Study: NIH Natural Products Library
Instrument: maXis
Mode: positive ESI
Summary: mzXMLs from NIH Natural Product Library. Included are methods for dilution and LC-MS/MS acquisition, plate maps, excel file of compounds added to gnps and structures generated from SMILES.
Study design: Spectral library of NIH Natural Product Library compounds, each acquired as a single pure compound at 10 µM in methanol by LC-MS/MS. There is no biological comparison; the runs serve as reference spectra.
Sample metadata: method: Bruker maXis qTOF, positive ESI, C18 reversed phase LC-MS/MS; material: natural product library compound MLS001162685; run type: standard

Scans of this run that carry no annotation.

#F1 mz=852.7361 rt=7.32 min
115.023 | 41 / 143.018 | 100 / 145.861 | 45 / 230.988 | 34 / 267.279 | 32 / 309.923 | 33 / 329.208 | 48 / 338.350 | 36 / 535.258 | 33 / 537.388 | 43

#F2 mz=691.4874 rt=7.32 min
173.081 | 20 / 250.044 | 9 / 294.965 | 8 / 327.117 | 9 / 362.773 | 9 / 435.300 | 9 / 590.720 | 8 / 689.482 | 8 / 689.535 | 9 / 691.495 | 100

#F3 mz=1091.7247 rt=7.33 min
155.002 | 8 / 240.959 | 9 / 370.069 | 8 / 409.148 | 20 / 412.151 | 9 / 429.699 | 8 / 577.334 | 100 / 578.346 | 31 / 579.335 | 61 / 580.349 | 16

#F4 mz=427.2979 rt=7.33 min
111.045 | 88 / 141.053 | 100 / 172.974 | 63 / 215.085 | 87 / 241.102 | 79 / 245.224 | 83 / 263.043 | 67 / 289.250 | 71 / 322.959 | 90 / 385.249 | 67

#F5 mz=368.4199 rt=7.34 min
109.105 | 70 / 173.008 | 87 / 185.121 | 63 / 200.067 | 61 / 265.852 | 65 / 268.977 | 100 / 282.279 | 70 / 283.022 | 85 / 310.109 | 67 / 324.335 | 96

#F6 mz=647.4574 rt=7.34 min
130.164 | 67 / 168.938 | 61 / 213.113 | 66 / 217.120 | 80 / 218.134 | 61 / 275.046 | 64 / 310.312 | 61 / 561.396 | 78 / 562.389 | 100 / 591.916 | 81

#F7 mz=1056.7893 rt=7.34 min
369.206 | 2 / 537.396 | 97 / 538.265 | 1 / 538.400 | 100 / 539.399 | 45 / 540.396 | 15 / 541.158 | 1 / 541.400 | 2 / 543.392 | 1

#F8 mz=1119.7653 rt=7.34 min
273.053 | 9 / 296.001 | 13 / 340.102 | 10 / 369.805 | 10 / 372.166 | 9 / 389.260 | 10 / 537.394 | 100 / 538.404 | 42 / 603.396 | 11 / 605.395 | 10

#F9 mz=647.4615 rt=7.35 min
125.123 | 12 / 129.980 | 11 / 131.172 | 12 / 148.115 | 11 / 202.082 | 10 / 230.117 | 10 / 573.854 | 11 / 602.333 | 11 / 644.338 | 11 / 647.470 | 100

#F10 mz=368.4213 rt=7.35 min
142.074 | 16 / 163.147 | 22 / 165.077 | 14 / 196.118 | 19 / 233.013 | 21 / 260.788 | 24 / 293.289 | 19 / 314.206 | 20 / 349.113 | 17 / 368.425 | 100

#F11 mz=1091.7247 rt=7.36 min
170.938 | 9 / 240.958 | 37 / 409.149 | 28 / 410.153 | 13 / 411.150 | 31 / 575.429 | 13 / 577.339 | 100 / 578.339 | 34 / 579.335 | 74 / 580.344 | 32

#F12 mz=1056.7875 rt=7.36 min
537.397 | 86 / 537.961 | 1 / 538.111 | 1 / 538.245 | 1 / 538.400 | 100 / 539.399 | 45 / 540.298 | 1 / 540.400 | 13 / 541.399 | 3 / 543.365 | 1

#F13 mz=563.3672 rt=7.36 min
226.956 | 100 / 232.129 | 44 / 310.011 | 49 / 455.252 | 51 / 527.340 | 55 / 542.665 | 49 / 546.357 | 51 / 560.323 | 62 / 560.406 | 76 / 561.393 | 89

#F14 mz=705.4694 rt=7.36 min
102.949 | 21 / 191.039 | 20 / 309.279 | 20 / 334.127 | 22 / 367.176 | 25 / 478.485 | 23 / 538.403 | 23 / 617.467 | 26 / 628.425 | 22 / 705.470 | 100

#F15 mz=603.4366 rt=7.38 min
200.143 | 48 / 228.137 | 38 / 245.991 | 28 / 246.150 | 41 / 256.128 | 30 / 293.125 | 24 / 482.324 | 28 / 537.397 | 100 / 538.415 | 40 / 601.455 | 29

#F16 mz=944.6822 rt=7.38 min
202.997 | 9 / 223.110 | 9 / 318.173 | 12 / 331.140 | 10 / 430.294 | 100 / 431.306 | 32 / 435.341 | 8 / 537.396 | 56 / 538.396 | 19 / 539.402 | 9

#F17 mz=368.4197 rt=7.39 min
121.064 | 66 / 129.004 | 75 / 156.111 | 64 / 267.009 | 93 / 324.972 | 36 / 334.925 | 77 / 353.141 | 100

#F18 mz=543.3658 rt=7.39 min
141.926 | 38 / 182.946 | 35 / 220.978 | 54 / 236.967 | 35 / 259.280 | 35 / 287.149 | 39 / 540.380 | 100 / 540.397 | 93 / 540.845 | 94 / 541.347 | 67

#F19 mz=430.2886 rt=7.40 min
217.276 | 63 / 262.220 | 51 / 311.293 | 52 / 311.306 | 54 / 318.165 | 41 / 375.325 | 56 / 427.317 | 51 / 428.350 | 60 / 428.409 | 54 / 430.294 | 100

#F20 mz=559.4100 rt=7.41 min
139.060 | 17 / 174.127 | 16 / 241.065 | 16 / 281.300 | 17 / 301.205 | 20 / 387.138 | 16 / 387.314 | 15 / 473.357 | 18 / 557.616 | 16 / 559.414 | 100

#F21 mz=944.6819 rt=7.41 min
318.173 | 8 / 319.260 | 7 / 424.213 | 9 / 426.220 | 13 / 429.718 | 8 / 430.294 | 100 / 431.297 | 50 / 432.308 | 18 / 537.394 | 57 / 538.395 | 26

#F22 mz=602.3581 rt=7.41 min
183.117 | 23 / 245.018 | 26 / 248.142 | 28 / 292.155 | 71 / 312.296 | 23 / 315.152 | 23 / 482.319 | 28 / 537.395 | 100 / 542.348 | 26 / 602.357 | 31

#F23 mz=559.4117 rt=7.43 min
164.147 | 75 / 182.093 | 69 / 195.051 | 81 / 268.996 | 63 / 301.213 | 91 / 316.117 | 63 / 469.265 | 100 / 474.353 | 73 / 517.344 | 84 / 522.251 | 84

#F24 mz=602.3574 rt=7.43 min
123.116 | 30 / 124.059 | 23 / 135.140 | 21 / 174.070 | 21 / 220.099 | 25 / 251.143 | 24 / 317.187 | 27 / 521.397 | 22 / 537.389 | 100 / 538.407 | 39

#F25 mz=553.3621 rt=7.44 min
155.153 | 48 / 181.101 | 46 / 189.138 | 61 / 225.052 | 53 / 276.165 | 100 / 296.910 | 47 / 297.328 | 58 / 511.245 | 51 / 519.327 | 50 / 550.636 | 49

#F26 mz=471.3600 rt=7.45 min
116.057 | 91 / 174.977 | 100 / 185.883 | 89 / 199.069 | 75 / 306.050 | 52 / 317.045 | 66 / 342.794 | 54 / 350.230 | 93 / 418.735 | 52 / 469.710 | 61

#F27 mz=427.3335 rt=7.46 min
149.112 | 64 / 190.143 | 85 / 300.139 | 59 / 311.294 | 100 / 327.251 | 71 / 335.056 | 53 / 340.143 | 44 / 385.179 | 45 / 398.730 | 47 / 418.942 | 56

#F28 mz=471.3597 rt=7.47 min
134.944 | 11 / 149.105 | 11 / 171.063 | 10 / 172.113 | 10 / 199.100 | 12 / 250.063 | 13 / 273.767 | 10 / 309.377 | 11 / 330.919 | 11 / 471.365 | 100

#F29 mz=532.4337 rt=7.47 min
105.007 | 62 / 115.019 | 72 / 143.016 | 59 / 160.877 | 47 / 161.026 | 100 / 176.973 | 65 / 255.067 | 50 / 403.185 | 51 / 484.723 | 51 / 529.477 | 71

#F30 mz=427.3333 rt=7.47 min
145.122 | 10 / 179.820 | 7 / 186.883 | 11 / 199.038 | 12 / 241.087 | 12 / 311.294 | 9 / 319.307 | 10 / 352.764 | 10 / 422.883 | 8 / 427.336 | 100

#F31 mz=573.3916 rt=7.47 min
168.940 | 32 / 334.830 | 17 / 378.223 | 16 / 383.739 | 21 / 539.300 | 17 / 540.368 | 19 / 549.232 | 19 / 557.613 | 19 / 558.332 | 16 / 573.398 | 100

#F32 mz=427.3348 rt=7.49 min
121.101 | 8 / 122.111 | 10 / 180.961 | 11 / 202.966 | 9 / 308.946 | 12 / 363.201 | 11 / 380.921 | 11 / 386.457 | 11 / 390.207 | 9 / 427.340 | 100

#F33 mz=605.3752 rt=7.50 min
182.964 | 24 / 279.214 | 24 / 282.282 | 47 / 308.327 | 23 / 331.306 | 23 / 537.392 | 100 / 538.390 | 87 / 538.467 | 23 / 539.442 | 21 / 603.399 | 44

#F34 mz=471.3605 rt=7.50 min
116.052 | 43 / 128.146 | 29 / 172.113 | 24 / 173.112 | 24 / 209.007 | 21 / 222.073 | 22 / 246.078 | 19 / 252.970 | 25 / 396.146 | 23 / 471.366 | 100

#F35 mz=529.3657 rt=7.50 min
109.967 | 84 / 123.114 | 93 / 124.118 | 87 / 143.018 | 78 / 152.964 | 76 / 206.105 | 82 / 222.129 | 100 / 267.822 | 96 / 332.125 | 84 / 526.462 | 100

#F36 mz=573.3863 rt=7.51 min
138.018 | 100 / 159.112 | 78 / 168.939 | 93 / 195.129 | 85 / 240.961 | 85 / 346.785 | 63 / 371.157 | 78 / 375.194 | 76 / 402.254 | 91 / 501.325 | 76

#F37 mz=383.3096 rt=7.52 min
121.104 | 54 / 184.137 | 40 / 238.160 | 9 / 302.258 | 35 / 329.179 | 47 / 338.192 | 24 / 358.106 | 5 / 368.389 | 36 / 383.314 | 100

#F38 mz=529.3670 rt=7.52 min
105.005 | 14 / 129.987 | 17 / 143.017 | 43 / 184.888 | 15 / 283.276 | 18 / 320.178 | 16 / 413.901 | 14 / 474.197 | 14 / 482.387 | 19 / 529.370 | 100

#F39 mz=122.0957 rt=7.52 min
104.840 | 46 / 106.064 | 100 / 107.072 | 83

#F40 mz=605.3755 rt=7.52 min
167.059 | 23 / 208.906 | 22 / 268.999 | 21 / 385.198 | 26 / 521.419 | 22 / 537.394 | 100 / 538.398 | 55 / 543.369 | 39 / 603.315 | 25 / 603.400 | 34

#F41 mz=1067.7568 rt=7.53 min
175.037 | 14 / 191.107 | 13 / 244.131 | 14 / 299.005 | 14 / 537.396 | 40 / 542.126 | 15 / 551.407 | 25 / 553.369 | 100 / 554.366 | 22 / 555.378 | 15

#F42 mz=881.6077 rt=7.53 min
135.947 | 49 / 317.208 | 35 / 360.865 | 43 / 366.139 | 34 / 371.174 | 59 / 372.157 | 42 / 388.847 | 35 / 537.393 | 99 / 670.476 | 33 / 881.603 | 100

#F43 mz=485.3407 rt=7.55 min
175.048 | 18 / 203.085 | 25 / 231.974 | 24 / 239.880 | 27 / 282.115 | 16 / 285.962 | 17 / 315.820 | 22 / 471.721 | 21 / 483.377 | 27 / 485.344 | 100

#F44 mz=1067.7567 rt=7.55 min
130.159 | 20 / 307.161 | 16 / 346.778 | 18 / 400.807 | 16 / 489.695 | 16 / 537.392 | 22 / 538.396 | 17 / 551.406 | 24 / 553.368 | 100 / 554.369 | 32

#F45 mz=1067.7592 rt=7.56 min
450.216 | 32 / 521.228 | 30 / 537.404 | 60 / 538.395 | 33 / 550.369 | 29 / 551.408 | 40 / 553.268 | 32 / 553.371 | 96 / 554.371 | 100 / 910.953 | 26

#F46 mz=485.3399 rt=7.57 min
181.894 | 24 / 202.223 | 33 / 212.089 | 25 / 230.108 | 20 / 251.071 | 27 / 273.184 | 38 / 376.139 | 32 / 377.147 | 22 / 398.260 | 29 / 485.343 | 100

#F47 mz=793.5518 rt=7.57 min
193.116 | 93 / 255.811 | 100 / 276.186 | 77 / 323.144 | 80 / 350.799 | 95 / 537.398 | 96 / 538.407 | 88 / 583.120 | 79 / 767.226 | 82 / 791.539 | 80

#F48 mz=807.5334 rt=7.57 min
147.082 | 25 / 158.966 | 44 / 242.957 | 25 / 261.161 | 26 / 287.158 | 25 / 345.252 | 26 / 537.390 | 35 / 538.395 | 36 / 636.347 | 35 / 807.541 | 100

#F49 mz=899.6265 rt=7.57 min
182.889 | 8 / 383.298 | 9 / 385.172 | 8 / 385.245 | 15 / 387.251 | 8 / 537.395 | 100 / 538.397 | 51 / 539.391 | 23 / 540.389 | 11 / 540.450 | 9

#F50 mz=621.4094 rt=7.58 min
168.937 | 39 / 240.961 | 100 / 242.961 | 77 / 243.966 | 37 / 409.144 | 87 / 410.139 | 36 / 411.144 | 58 / 537.395 | 53 / 578.339 | 40 / 580.325 | 66

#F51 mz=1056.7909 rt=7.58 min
350.363 | 2 / 370.202 | 2 / 537.214 | 1 / 537.396 | 100 / 538.282 | 2 / 538.400 | 82 / 538.563 | 2 / 539.397 | 54 / 540.400 | 12 / 541.402 | 3

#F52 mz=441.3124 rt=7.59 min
119.001 | 55 / 147.079 | 100 / 162.953 | 92 / 184.885 | 85 / 230.990 | 62 / 348.778 | 70 / 358.143 | 62 / 368.324 | 65 / 371.158 | 63 / 415.270 | 57

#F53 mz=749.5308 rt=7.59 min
148.119 | 10 / 169.041 | 9 / 233.082 | 9 / 460.378 | 11 / 539.386 | 9 / 545.268 | 9 / 579.349 | 9 / 675.484 | 10 / 709.392 | 11 / 749.542 | 100

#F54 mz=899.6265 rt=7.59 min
159.962 | 8 / 243.938 | 8 / 265.956 | 8 / 268.826 | 7 / 385.251 | 9 / 471.233 | 9 / 537.397 | 100 / 538.397 | 54 / 539.383 | 23 / 897.582 | 16

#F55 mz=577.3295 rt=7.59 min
170.943 | 35 / 240.958 | 45 / 242.947 | 100 / 284.856 | 46 / 328.165 | 39 / 386.179 | 40 / 503.483 | 37 / 534.346 | 40 / 574.412 | 68 / 575.401 | 66

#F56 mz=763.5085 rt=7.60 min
211.098 | 32 / 351.202 | 33 / 417.313 | 33 / 479.255 | 32 / 486.814 | 45 / 538.391 | 43 / 539.391 | 36 / 704.461 | 36 / 717.724 | 34 / 763.517 | 100

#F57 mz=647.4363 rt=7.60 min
164.007 | 43 / 172.121 | 42 / 211.062 | 41 / 322.179 | 43 / 443.207 | 44 / 535.327 | 95 / 536.320 | 50 / 541.098 | 43 / 627.064 | 46 / 647.435 | 100

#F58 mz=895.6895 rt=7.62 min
145.124 | 3 / 210.988 | 3 / 243.950 | 3 / 385.230 | 3 / 385.245 | 3 / 423.835 | 4 / 535.450 | 3 / 537.394 | 100 / 538.402 | 29 / 539.397 | 13

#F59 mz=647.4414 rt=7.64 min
107.967 | 31 / 135.008 | 29 / 211.064 | 29 / 306.147 | 30 / 331.121 | 32 / 423.190 | 33 / 494.290 | 37 / 535.329 | 53 / 568.423 | 30 / 647.445 | 100

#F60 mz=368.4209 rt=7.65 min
184.896 | 18 / 211.098 | 13 / 213.756 | 14 / 254.069 | 13 / 268.337 | 12 / 287.253 | 15 / 299.060 | 17 / 324.333 | 19 / 348.239 | 15 / 368.426 | 100
